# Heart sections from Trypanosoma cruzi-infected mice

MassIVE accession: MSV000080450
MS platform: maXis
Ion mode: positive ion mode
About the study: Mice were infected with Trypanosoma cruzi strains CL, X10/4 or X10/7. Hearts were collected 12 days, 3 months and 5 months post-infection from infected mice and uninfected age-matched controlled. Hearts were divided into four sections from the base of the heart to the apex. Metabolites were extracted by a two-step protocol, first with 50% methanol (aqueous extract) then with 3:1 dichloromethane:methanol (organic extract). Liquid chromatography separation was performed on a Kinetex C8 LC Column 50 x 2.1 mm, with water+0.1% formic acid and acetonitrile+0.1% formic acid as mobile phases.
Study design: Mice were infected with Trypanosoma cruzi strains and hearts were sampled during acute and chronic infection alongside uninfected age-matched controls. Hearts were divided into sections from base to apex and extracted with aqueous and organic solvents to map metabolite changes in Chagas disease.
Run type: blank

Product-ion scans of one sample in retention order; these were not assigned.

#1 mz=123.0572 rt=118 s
<peaks>
78.036/8
80.052/46
81.053/5
96.047/17
123.057/100
</peaks>

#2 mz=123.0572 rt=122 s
<peaks>
80.051/100
83.002/5
96.045/12
123.058/92
</peaks>

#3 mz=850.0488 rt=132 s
<peaks>
92.033/6
153.012/10
182.969/7
245.941/17
246.926/8
264.936/6
319.932/9
341.918/6
431.955/9
451.966/6
523.955/7
563.969/6
626.744/8
655.977/7
675.979/18
808.000/100
809.003/19
850.055/10
</peaks>

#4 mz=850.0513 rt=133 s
<peaks>
153.004/6
175.987/10
232.921/7
233.979/8
236.962/6
243.950/6
245.944/10
258.969/7
299.936/5
320.925/6
359.943/5
429.944/5
543.959/13
563.974/6
675.975/12
807.999/100
809.010/10
850.048/19
</peaks>

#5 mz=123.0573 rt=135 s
<peaks>
79.037/5
80.052/65
96.046/14
123.057/100
</peaks>

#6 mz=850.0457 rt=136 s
<peaks>
155.992/5
175.991/8
245.941/24
246.920/13
248.914/9
256.969/8
298.921/9
299.930/7
368.979/5
407.839/5
411.938/7
543.960/8
545.985/5
563.969/6
583.976/6
675.986/17
807.999/100
809.014/24
</peaks>

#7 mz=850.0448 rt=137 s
<peaks>
144.002/6
214.039/6
235.985/8
243.941/11
245.939/24
266.927/8
319.936/12
339.943/9
418.926/7
429.940/6
563.989/11
583.989/12
655.984/9
675.986/19
808.002/100
809.013/20
809.987/6
850.043/12
</peaks>

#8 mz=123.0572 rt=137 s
<peaks>
78.032/9
79.956/7
80.052/80
93.073/5
96.050/10
106.027/11
106.071/5
123.058/100
</peaks>

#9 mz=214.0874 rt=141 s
<peaks>
89.904/5
125.991/5
128.037/7
128.054/6
130.063/12
154.098/6
156.048/8
158.059/14
171.063/6
177.087/7
186.059/59
189.045/5
201.079/7
202.053/25
207.025/6
210.905/6
212.073/24
214.088/100
</peaks>

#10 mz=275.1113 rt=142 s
<peaks>
84.961/12
122.092/10
141.026/10
141.092/12
155.074/10
174.995/8
179.044/8
180.100/9
200.071/10
207.030/9
215.125/10
217.105/8
228.105/10
231.056/14
236.236/8
247.075/12
256.098/12
275.114/100
</peaks>

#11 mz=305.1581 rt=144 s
<peaks>
79.056/14
80.061/12
83.049/8
84.080/17
91.055/9
105.071/11
115.055/10
123.016/11
136.078/10
146.104/10
157.075/10
157.106/16
167.987/8
172.091/9
198.093/10
204.891/11
208.112/10
305.158/100
</peaks>

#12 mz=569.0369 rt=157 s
<peaks>
84.083/15
92.053/91
104.112/13
108.046/88
110.065/10
120.084/15
121.059/10
123.060/10
156.012/100
184.075/37
202.020/10
267.070/12
283.116/16
285.023/66
286.021/12
288.020/11
438.258/11
567.277/14
</peaks>

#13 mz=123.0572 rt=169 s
<peaks>
78.037/23
80.052/80
83.062/8
95.011/11
96.049/24
123.058/100
</peaks>

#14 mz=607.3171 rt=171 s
<peaks>
84.083/7
91.056/36
92.060/6
105.072/31
117.071/30
155.088/9
178.082/5
179.086/13
184.072/6
191.087/31
203.089/6
204.095/6
205.102/14
218.111/14
233.134/37
234.134/7
278.191/100
279.191/15
</peaks>

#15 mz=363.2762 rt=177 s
<peaks>
79.057/10
83.060/6
86.099/6
95.048/6
97.106/6
109.106/6
119.001/8
121.112/6
137.010/13
139.027/7
153.007/17
155.021/28
159.000/8
171.016/100
173.030/6
189.022/6
251.149/13
343.201/7
</peaks>

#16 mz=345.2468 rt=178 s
<peaks>
75.028/20
77.007/55
77.043/24
79.024/100
95.017/31
99.027/26
100.027/20
105.073/26
117.039/72
117.074/49
137.010/24
138.992/26
153.006/26
156.023/27
157.002/25
171.015/72
172.016/31
250.137/18
</peaks>

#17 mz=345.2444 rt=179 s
<peaks>
77.007/19
79.005/12
79.021/59
81.074/24
93.039/18
97.032/25
99.027/19
105.072/26
107.055/15
117.039/68
118.034/13
137.012/30
137.061/12
155.025/23
171.015/30
172.999/20
209.156/13
240.236/100
</peaks>

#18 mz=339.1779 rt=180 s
<peaks>
84.961/18
86.099/18
95.087/16
102.972/22
107.048/38
118.075/27
119.089/36
123.080/33
126.059/16
147.089/18
154.059/19
174.949/17
181.129/25
183.176/17
220.944/18
249.102/17
261.079/18
339.175/100
</peaks>

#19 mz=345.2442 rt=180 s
<peaks>
77.007/17
79.056/15
81.073/34
93.040/53
105.048/13
117.040/33
127.114/13
137.011/15
153.004/18
155.021/56
165.098/11
171.018/87
187.112/10
240.237/100
257.104/10
268.109/10
272.095/15
294.980/13
</peaks>

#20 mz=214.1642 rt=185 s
<peaks>
75.029/18
76.031/6
77.008/22
79.023/100
81.003/6
81.072/8
86.065/7
89.047/6
91.060/14
93.038/18
95.057/6
97.049/6
99.064/11
117.078/12
119.074/7
155.128/14
185.120/6
209.160/6
</peaks>

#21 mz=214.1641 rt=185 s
<peaks>
75.029/4
77.008/17
77.042/8
78.984/5
79.023/100
81.005/4
91.059/7
93.035/8
95.017/28
97.034/8
97.995/5
99.064/9
117.073/21
127.102/4
132.059/4
161.014/3
173.137/13
191.149/18
</peaks>

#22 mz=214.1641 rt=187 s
<peaks>
75.028/21
77.008/10
77.043/5
79.024/100
85.050/4
89.044/4
93.038/14
95.020/10
97.034/7
97.050/11
103.061/7
114.082/4
115.061/7
117.073/6
123.092/5
151.074/4
173.144/5
174.105/4
</peaks>

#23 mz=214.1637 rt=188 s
<peaks>
75.028/4
77.007/7
79.023/100
80.024/12
81.021/4
95.018/11
97.033/10
98.030/3
99.066/11
113.078/5
115.057/5
117.075/8
129.042/3
147.089/4
173.139/7
191.149/14
197.017/3
197.041/4
</peaks>

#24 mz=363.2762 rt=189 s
<peaks>
75.028/6
103.059/3
121.016/7
137.011/24
138.988/7
139.028/9
153.004/18
154.009/4
155.021/42
156.021/4
156.999/21
171.015/100
172.017/9
172.996/7
173.013/5
175.012/6
191.147/4
363.281/4
</peaks>

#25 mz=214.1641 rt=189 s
<peaks>
77.005/7
77.042/8
79.024/100
81.021/9
93.041/5
95.019/13
97.033/17
113.027/4
113.059/4
113.089/7
117.075/13
132.090/5
155.089/5
155.127/10
156.958/4
191.147/10
211.064/4
214.163/4
</peaks>

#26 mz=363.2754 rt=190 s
<peaks>
93.037/7
119.000/6
121.015/20
137.010/34
139.025/9
153.006/32
155.020/52
157.000/22
171.016/100
172.012/7
173.014/5
184.114/9
189.029/8
250.895/5
251.151/10
268.095/19
334.090/8
363.272/10
</peaks>

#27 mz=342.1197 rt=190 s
<peaks>
171.014/15
173.035/7
184.114/69
185.119/12
212.109/36
213.115/8
240.106/6
268.097/100
269.098/7
286.112/13
288.090/17
298.076/9
308.226/6
316.082/24
319.830/6
328.098/6
334.097/44
342.121/8
</peaks>

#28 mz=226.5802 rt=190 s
<peaks>
105.046/12
113.964/18
118.968/13
121.026/24
131.976/21
133.990/20
182.094/16
182.134/14
184.076/10
184.109/100
190.049/15
201.932/16
212.075/13
212.109/79
213.112/42
</peaks>

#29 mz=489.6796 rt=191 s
<peaks>
184.114/22
212.108/26
213.112/4
268.098/100
269.102/20
286.109/10
298.078/8
314.088/10
316.087/29
317.089/6
328.103/16
333.114/9
334.097/73
335.100/12
342.120/31
378.087/4
388.108/8
489.679/10
</peaks>

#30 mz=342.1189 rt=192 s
<peaks>
91.055/5
105.045/8
183.106/6
184.115/49
185.120/7
212.109/42
213.117/7
268.098/100
269.104/28
286.114/7
298.078/11
314.085/12
316.088/22
328.100/9
333.349/6
334.097/50
335.106/8
342.119/6
</peaks>
